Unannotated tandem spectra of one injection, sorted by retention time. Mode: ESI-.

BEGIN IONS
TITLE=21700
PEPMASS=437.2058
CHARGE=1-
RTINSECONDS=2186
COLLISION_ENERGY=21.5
112.9842 999
68.9942 93
END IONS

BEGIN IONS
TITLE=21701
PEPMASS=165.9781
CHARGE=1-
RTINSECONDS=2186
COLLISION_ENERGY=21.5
165.9781 999
134.0060 8
57.9743 7
52.0066 6
END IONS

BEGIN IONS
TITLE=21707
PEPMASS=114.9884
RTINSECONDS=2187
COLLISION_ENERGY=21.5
68.9942 999
99.9243 290
71.0122 111
114.9882 61
97.9297 61
59.0485 37
94.9826 29
END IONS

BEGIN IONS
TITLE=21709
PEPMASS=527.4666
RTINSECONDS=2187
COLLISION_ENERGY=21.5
527.4664 999
241.9139 40
112.9841 34
212.9108 29
435.4221 19
455.0949 12
234.2209 12
169.0017 11
197.9222 11
END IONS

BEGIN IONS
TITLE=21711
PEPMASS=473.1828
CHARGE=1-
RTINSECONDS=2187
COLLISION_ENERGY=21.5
112.9842 999
70.0877 234
68.9942 131
70.0836 83
221.1310 35
409.3873 35
239.1947 33
END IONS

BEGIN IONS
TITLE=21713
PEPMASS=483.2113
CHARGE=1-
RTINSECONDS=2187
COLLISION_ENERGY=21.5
158.9747 999
112.9842 928
115.9193 466
467.3917 236
314.7560 225
270.8201 205
104.0422 199
294.8112 199
150.9303 187
114.1122 173
91.0205 168
END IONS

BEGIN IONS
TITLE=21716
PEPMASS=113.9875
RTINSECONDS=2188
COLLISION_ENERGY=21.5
68.9942 999
69.9976 842
113.9875 186
59.0487 59
57.0330 33
97.9294 17
END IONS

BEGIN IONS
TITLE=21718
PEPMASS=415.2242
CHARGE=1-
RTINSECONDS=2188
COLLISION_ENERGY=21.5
212.9100 999
213.9110 933
77.0030 655
60.0740 653
138.1534 647
67.0492 619
END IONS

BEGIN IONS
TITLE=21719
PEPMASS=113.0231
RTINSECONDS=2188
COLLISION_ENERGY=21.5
68.9942 999
59.0487 22
END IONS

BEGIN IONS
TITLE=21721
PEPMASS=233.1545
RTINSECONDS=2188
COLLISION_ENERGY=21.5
233.1523 999
138.9988 278
201.9403 276
200.9395 265
112.9841 104
159.8929 74
188.9418 73
158.8921 69
157.8843 54
70.8772 44
201.8644 42
200.8661 38
158.8830 16
144.9515 15
END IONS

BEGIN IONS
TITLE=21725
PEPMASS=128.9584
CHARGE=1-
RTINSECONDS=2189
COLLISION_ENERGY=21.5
85.0278 999
101.0230 439
77.0523 204
END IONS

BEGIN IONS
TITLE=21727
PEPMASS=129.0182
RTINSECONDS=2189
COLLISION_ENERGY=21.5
85.0282 999
129.0174 375
61.9868 280
101.0233 251
END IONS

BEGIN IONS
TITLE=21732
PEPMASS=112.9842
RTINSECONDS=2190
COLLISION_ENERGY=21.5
68.9942 999
112.9842 89
59.0487 20
END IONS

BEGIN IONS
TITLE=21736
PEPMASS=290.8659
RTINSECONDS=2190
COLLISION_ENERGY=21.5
258.8757 999
164.8879 122
258.8476 31
290.8675 23
112.9843 18
258.9040 15
96.0813 14
141.1268 13
138.0236 13
82.0703 12
136.8778 11
END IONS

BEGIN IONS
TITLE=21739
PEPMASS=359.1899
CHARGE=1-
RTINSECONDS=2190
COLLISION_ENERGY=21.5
233.1652 999
112.9840 698
295.1831 442
195.1014 232
317.0157 227
123.0789 214
196.7762 206
119.9600 163
END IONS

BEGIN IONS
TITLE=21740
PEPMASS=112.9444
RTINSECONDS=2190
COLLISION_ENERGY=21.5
68.9942 999
59.0488 22
END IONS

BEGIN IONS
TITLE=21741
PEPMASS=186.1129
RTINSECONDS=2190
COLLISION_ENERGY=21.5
186.1126 999
125.0958 511
158.8922 296
142.8967 228
71.0661 85
112.9841 49
121.9739 27
110.1119 25
59.0123 24
173.0819 23
END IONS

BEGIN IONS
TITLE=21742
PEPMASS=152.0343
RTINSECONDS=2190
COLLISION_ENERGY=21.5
152.0342 999
108.0431 26
109.0280 25
57.0277 19
END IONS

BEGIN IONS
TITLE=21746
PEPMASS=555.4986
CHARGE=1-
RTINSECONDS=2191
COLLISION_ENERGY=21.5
555.4978 999
71.0867 50
71.0904 37
91.0204 30
463.4522 24
112.9841 20
71.0815 20
164.1078 12
END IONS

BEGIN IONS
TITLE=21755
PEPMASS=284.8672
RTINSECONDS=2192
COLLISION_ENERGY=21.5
252.8770 999
158.8896 135
112.9842 101
284.8694 32
150.9568 22
185.8716 22
END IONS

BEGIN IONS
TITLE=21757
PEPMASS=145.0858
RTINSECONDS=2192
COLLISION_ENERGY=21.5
115.9194 999
101.0592 350
83.0486 319
100.9322 297
145.0854 238
99.0799 155
116.9193 105
116.9270 70
101.9323 60
99.9240 41
51.9877 33
END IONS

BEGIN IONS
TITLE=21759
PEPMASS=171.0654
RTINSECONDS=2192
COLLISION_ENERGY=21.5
112.9842 999
127.0752 668
76.9562 436
171.0654 337
74.9604 249
68.9942 98
102.9557 67
END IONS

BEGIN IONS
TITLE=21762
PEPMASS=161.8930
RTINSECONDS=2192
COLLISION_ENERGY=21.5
161.8944 999
71.0865 76
71.0900 60
118.0281 51
118.9917 42
71.0815 42
125.8719 36
70.9116 23
END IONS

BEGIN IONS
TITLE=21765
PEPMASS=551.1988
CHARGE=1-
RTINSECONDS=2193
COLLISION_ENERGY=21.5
112.9842 999
68.9942 110
END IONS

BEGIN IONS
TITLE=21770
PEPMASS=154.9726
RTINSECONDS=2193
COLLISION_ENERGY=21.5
112.9842 999
60.9856 273
68.9942 184
58.9900 113
154.9727 20
111.0439 17
101.0369 15
111.0804 13
END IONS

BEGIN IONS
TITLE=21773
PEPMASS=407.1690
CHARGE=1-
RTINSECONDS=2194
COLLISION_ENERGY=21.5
112.9842 999
68.9942 67
138.0260 25
END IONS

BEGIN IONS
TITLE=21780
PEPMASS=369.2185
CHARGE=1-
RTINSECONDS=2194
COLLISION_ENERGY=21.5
295.1816 999
233.1651 733
232.9857 225
138.9060 44
END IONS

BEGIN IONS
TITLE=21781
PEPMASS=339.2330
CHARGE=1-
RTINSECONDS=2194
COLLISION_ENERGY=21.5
339.2329 999
163.1114 37
END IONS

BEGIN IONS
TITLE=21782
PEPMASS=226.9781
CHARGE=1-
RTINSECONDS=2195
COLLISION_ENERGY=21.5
112.9842 999
68.9942 83
END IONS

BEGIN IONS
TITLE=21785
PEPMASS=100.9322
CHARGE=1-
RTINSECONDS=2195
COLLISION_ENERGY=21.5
100.9321 999
57.0331 42
END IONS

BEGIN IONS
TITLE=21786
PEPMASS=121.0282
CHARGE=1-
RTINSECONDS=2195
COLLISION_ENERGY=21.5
121.0282 999
94.0281 31
61.9867 30
78.9442 27
END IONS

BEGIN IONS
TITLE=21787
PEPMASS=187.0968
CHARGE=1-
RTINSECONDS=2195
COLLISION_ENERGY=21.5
187.0970 999
125.0959 488
159.8928 428
158.8919 317
143.8976 301
142.8971 201
70.0997 99
99.9242 96
70.1039 81
115.9193 62
126.0992 50
100.9322 34
59.0123 30
176.0322 22
END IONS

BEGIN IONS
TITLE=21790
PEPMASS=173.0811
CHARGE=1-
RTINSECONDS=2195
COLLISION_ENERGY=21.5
173.0811 999
111.0801 519
112.9842 127
59.0123 123
156.8935 85
155.8860 65
76.9573 60
78.9531 59
129.0909 58
127.1113 58
129.0548 35
169.8153 33
69.8880 31
76.9529 27
END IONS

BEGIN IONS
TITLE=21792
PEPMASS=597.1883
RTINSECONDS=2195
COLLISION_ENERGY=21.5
158.9746 999
115.9194 423
100.9323 206
112.9843 116
133.0677 49
132.9216 44
91.0209 40
91.0654 35
461.4198 34
END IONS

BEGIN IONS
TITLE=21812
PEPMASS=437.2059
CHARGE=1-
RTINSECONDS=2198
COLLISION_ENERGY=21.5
112.9842 999
68.9942 93
END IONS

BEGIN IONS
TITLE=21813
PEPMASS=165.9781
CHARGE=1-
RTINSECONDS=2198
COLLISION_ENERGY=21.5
165.9781 999
134.0057 9
END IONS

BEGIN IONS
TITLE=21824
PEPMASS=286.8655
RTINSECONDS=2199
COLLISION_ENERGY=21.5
254.8754 999
112.9842 170
160.8876 84
254.9024 63
255.8753 48
202.2323 40
250.1305 34
92.9268 30
81.9680 30
54.9294 28
END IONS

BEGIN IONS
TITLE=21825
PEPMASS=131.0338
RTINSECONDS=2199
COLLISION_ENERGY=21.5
68.9042 999
68.9000 909
87.0436 486
85.0644 229
131.0338 188
113.9248 133
99.9240 70
108.8943 67
END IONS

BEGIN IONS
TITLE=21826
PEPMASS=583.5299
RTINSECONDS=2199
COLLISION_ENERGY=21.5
583.5293 999
71.0872 80
91.0205 50
71.0908 42
491.4841 39
144.9218 30
115.9200 28
547.6152 25
93.0166 22
143.9901 21
222.0611 21
381.2519 20
71.0810 20
535.1958 20
END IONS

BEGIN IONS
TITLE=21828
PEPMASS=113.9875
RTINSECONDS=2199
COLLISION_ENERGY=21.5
68.9942 999
69.9976 885
113.9877 170
59.0488 57
57.0329 33
97.9296 26
95.9554 11
END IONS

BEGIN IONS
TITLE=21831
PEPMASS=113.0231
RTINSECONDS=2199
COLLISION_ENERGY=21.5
68.9942 999
59.0487 19
END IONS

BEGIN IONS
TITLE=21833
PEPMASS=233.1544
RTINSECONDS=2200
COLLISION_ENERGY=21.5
233.1553 999
201.9402 304
200.9394 276
138.9989 274
112.9843 92
157.8841 85
188.9419 84
159.8926 80
200.8656 51
158.8931 50
201.8643 36
158.8838 35
70.8773 34
137.0031 16
END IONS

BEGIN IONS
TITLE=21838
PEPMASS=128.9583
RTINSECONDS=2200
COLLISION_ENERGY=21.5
69.6992 999
85.0278 242
97.2682 94
57.1913 84
67.4641 78
70.1525 77
END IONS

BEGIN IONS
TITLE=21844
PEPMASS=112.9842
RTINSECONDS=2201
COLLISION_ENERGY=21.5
68.9942 999
112.9842 95
59.0487 20
END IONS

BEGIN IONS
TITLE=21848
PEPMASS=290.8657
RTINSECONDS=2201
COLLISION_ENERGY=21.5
258.8758 999
164.8878 117
290.8665 26
258.9044 19
141.1275 15
112.9847 14
87.8800 11
END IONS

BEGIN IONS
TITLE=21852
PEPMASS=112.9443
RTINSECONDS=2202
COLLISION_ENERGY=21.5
68.9942 999
59.0487 23
END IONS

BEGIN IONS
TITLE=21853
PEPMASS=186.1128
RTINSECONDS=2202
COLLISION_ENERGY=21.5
186.1128 999
125.0958 517
158.8921 271
142.8969 191
99.9241 37
169.0862 27
END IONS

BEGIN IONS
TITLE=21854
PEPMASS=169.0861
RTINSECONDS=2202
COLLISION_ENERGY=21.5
125.0958 999
169.0853 523
125.0590 201
97.0646 116
71.0487 80
134.8638 80
139.8847 59
82.9823 54
67.8896 51
END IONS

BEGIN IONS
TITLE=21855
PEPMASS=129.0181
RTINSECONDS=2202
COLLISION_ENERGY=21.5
85.0278 999
129.0178 627
101.0229 251
56.9196 188
END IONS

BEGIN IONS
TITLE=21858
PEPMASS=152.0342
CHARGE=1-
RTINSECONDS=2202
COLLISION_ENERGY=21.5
152.0342 999
71.0860 93
71.0894 51
122.0358 51
71.0800 33
70.8867 22
END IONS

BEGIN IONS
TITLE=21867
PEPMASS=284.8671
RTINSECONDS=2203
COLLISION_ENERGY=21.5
252.8770 999
158.8889 104
112.9843 98
284.8676 27
279.2669 21
243.2885 20
64.9548 19
END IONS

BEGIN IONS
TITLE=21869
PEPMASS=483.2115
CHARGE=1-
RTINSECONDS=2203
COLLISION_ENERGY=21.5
68.9376 999
158.9745 200
112.9843 187
115.9191 90
100.9318 44
434.2196 40
94.8892 39
195.9715 39
193.0827 38
356.6635 38
259.2931 37
312.1456 37
332.8854 34
END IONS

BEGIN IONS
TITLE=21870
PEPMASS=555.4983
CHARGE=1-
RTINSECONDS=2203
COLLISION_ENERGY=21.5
555.4980 999
463.4498 41
112.9843 24
91.0205 21
335.8411 17
255.9074 16
93.0164 15
62.0749 13
END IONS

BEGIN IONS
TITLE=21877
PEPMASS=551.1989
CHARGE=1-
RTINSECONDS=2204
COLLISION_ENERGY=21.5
112.9842 999
68.9942 108
END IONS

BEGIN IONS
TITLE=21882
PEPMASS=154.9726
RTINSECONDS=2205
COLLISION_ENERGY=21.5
112.9842 999
60.9856 260
68.9942 179
58.9900 110
154.9727 27
111.0439 18
101.0369 16
END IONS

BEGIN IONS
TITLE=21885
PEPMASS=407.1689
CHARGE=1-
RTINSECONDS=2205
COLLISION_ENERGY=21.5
112.9842 999
68.9943 57
376.0795 30
177.8805 26
END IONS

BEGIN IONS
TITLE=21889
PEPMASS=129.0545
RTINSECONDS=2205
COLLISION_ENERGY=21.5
70.9379 999
85.0281 702
61.9869 379
129.0542 305
101.0230 188
END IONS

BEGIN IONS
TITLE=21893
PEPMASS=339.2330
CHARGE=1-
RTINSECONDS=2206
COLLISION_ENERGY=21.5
339.2329 999
163.1115 39
END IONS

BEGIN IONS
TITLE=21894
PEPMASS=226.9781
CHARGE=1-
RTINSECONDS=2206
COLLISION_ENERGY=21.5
112.9842 999
68.9942 88
END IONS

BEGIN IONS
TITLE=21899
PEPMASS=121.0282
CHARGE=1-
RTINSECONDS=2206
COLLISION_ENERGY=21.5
121.0282 999
70.5346 188
81.7252 32
58.5164 29
54.1432 28
61.2628 26
113.8730 26
64.5354 25
END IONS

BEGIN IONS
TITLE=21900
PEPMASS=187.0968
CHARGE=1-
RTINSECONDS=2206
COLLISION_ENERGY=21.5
187.0969 999
125.0959 519
159.8929 415
158.8920 321
143.8979 244
142.8970 233
99.9242 76
169.0862 45
126.0995 44
115.9194 42
116.9274 38
59.0123 32
112.9846 31
143.0700 30
END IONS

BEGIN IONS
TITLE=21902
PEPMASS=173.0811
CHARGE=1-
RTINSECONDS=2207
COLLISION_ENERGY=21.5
173.0811 999
111.0801 457
112.9841 161
59.0123 107
78.9529 82
127.1116 72
156.8938 71
57.0330 64
76.9576 50
129.0907 46
155.0702 43
155.8863 42
61.9868 30
END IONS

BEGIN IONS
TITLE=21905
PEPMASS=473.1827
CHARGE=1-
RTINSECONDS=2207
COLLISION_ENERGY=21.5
112.9842 999
68.9941 80
462.2604 36
92.0632 34
END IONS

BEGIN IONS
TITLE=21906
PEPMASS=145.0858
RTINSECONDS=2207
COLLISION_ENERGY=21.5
115.9193 999
101.0594 343
83.0488 328
145.0862 299
100.9322 270
99.0802 185
116.9194 128
71.0839 105
71.0886 86
71.0919 71
116.9270 66
101.9325 36
END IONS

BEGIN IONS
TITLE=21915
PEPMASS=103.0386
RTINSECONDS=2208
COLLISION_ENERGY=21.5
57.0331 999
70.9242 245
103.0386 210
59.0486 171
59.0123 60
END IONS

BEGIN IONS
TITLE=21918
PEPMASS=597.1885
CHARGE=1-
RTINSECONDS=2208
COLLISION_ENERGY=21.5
158.9743 999
115.9193 500
112.9843 183
100.9321 176
91.0208 44
133.0679 44
265.9136 40
186.1385 39
53.0446 38
127.0546 38
503.5702 38
END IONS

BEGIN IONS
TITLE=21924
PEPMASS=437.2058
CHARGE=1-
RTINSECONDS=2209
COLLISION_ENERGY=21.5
112.9842 999
68.9942 95
END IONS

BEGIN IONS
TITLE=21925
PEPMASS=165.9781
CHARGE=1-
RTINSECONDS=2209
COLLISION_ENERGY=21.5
165.9781 999
134.0058 15
57.9743 8
END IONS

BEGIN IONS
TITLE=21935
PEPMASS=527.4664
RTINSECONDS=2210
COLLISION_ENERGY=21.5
527.4664 999
435.4189 38
112.9842 32
241.9137 26
212.9090 24
93.0159 14
91.0207 14
66.9411 11
62.0067 11
END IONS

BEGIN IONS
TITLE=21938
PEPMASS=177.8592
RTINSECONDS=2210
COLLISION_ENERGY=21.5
177.8592 999
71.0856 118
71.0897 72
161.8905 58
162.0251 54
71.0928 43
71.0800 43
162.8927 36
END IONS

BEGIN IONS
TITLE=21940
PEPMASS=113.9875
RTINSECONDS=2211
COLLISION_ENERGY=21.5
68.9942 999
69.9976 840
113.9876 171
59.0488 54
57.0331 41
97.9304 13
71.0123 11
88.0659 10
END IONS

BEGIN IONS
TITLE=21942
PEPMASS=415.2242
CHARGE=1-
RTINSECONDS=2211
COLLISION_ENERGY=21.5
112.9837 999
212.9111 825
213.9123 684
330.8258 520
297.7585 498
END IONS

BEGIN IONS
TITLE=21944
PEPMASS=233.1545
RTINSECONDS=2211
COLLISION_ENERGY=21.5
233.1524 999
200.9394 261
201.9404 255
138.9987 229
159.8927 80
112.9842 72
157.8847 70
188.9413 67
158.8925 60
200.8663 55
70.8771 47
158.8836 42
201.8644 39
144.9506 17
END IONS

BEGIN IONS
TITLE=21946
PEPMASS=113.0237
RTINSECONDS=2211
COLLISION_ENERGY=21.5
68.9943 999
59.0487 20
END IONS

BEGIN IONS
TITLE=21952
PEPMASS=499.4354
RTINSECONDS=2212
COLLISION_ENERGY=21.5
499.4351 999
112.9841 94
407.3894 45
61.9868 25
489.9831 20
424.6797 18
270.7209 18
END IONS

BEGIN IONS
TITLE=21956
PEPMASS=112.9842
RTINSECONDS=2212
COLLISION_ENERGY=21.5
68.9942 999
112.9842 94
59.0487 22
END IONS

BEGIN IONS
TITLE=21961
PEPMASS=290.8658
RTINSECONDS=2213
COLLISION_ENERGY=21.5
258.8757 999
164.8880 109
290.8645 22
196.9613 22
112.9842 17
60.0412 10
END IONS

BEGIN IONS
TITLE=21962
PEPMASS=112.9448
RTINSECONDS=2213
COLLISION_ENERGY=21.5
68.9942 999
59.0488 24
END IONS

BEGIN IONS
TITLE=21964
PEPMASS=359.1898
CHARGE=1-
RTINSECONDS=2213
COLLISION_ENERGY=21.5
70.0379 999
233.1655 791
112.9842 506
70.0422 474
295.1817 408
359.1878 274
91.0208 167
167.9843 149
93.9894 149
166.0258 144
131.0189 142
END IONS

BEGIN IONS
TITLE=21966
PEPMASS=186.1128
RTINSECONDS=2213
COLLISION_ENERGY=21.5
186.1126 999
125.0959 535
158.8919 348
142.8973 199
112.9842 51
99.9241 28
END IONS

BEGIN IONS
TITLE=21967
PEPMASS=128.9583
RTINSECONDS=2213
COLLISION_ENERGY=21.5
70.0866 999
85.0280 641
70.0825 242
101.0229 206
89.9753 124
END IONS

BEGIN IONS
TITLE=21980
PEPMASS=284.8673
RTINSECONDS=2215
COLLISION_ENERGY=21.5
252.8770 999
158.8897 103
112.9842 80
71.0699 72
71.0657 29
284.8694 22
139.0770 20
84.9517 17
57.0196 17
END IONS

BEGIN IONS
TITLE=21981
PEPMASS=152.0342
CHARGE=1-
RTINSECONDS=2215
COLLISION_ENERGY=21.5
152.0342 999
122.0361 37
120.8948 26
84.8739 22
END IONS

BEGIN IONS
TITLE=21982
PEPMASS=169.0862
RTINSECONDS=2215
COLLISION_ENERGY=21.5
125.0959 999
169.0861 625
70.0611 460
125.0595 173
97.0645 163
70.0653 97
71.0485 85
END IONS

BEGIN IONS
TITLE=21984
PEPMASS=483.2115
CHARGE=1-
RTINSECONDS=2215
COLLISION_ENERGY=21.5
158.9744 999
112.9842 554
115.9193 406
154.9095 184
100.9325 181
212.2155 166
117.9629 136
148.8196 129
END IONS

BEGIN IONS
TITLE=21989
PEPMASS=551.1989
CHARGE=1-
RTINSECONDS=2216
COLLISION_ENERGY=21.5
112.9842 999
68.9942 109
END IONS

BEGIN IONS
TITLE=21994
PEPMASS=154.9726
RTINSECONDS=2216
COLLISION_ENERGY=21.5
112.9842 999
60.9856 291
68.9942 190
58.9900 111
154.9728 20
111.0442 11
111.0800 10
END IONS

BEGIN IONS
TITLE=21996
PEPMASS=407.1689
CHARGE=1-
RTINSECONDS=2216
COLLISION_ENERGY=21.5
112.9842 999
68.9944 79
324.8099 30
289.7222 29
115.9073 28
66.9679 26
END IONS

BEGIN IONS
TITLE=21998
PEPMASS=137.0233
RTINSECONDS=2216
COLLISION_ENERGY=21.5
93.0331 999
137.0232 655
93.0445 190
108.0202 158
92.1093 60
END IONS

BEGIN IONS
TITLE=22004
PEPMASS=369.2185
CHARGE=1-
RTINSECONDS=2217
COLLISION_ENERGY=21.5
295.1814 999
233.1654 650
232.9857 231
112.9841 58
END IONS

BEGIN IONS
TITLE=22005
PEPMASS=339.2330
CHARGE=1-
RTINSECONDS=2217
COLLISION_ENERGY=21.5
339.2329 999
163.1114 36
END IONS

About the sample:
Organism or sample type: Solanum lycopersicum
MS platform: Thermo Q Exactive Plus Orbitrap
Study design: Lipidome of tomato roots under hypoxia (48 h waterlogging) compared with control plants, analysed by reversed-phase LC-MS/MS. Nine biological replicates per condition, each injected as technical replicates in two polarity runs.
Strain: Moneymaker
Method: C30 reversed phase, negative mode
Extract: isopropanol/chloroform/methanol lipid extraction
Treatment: hypoxia (48 h waterlogging)
Material: roots
Data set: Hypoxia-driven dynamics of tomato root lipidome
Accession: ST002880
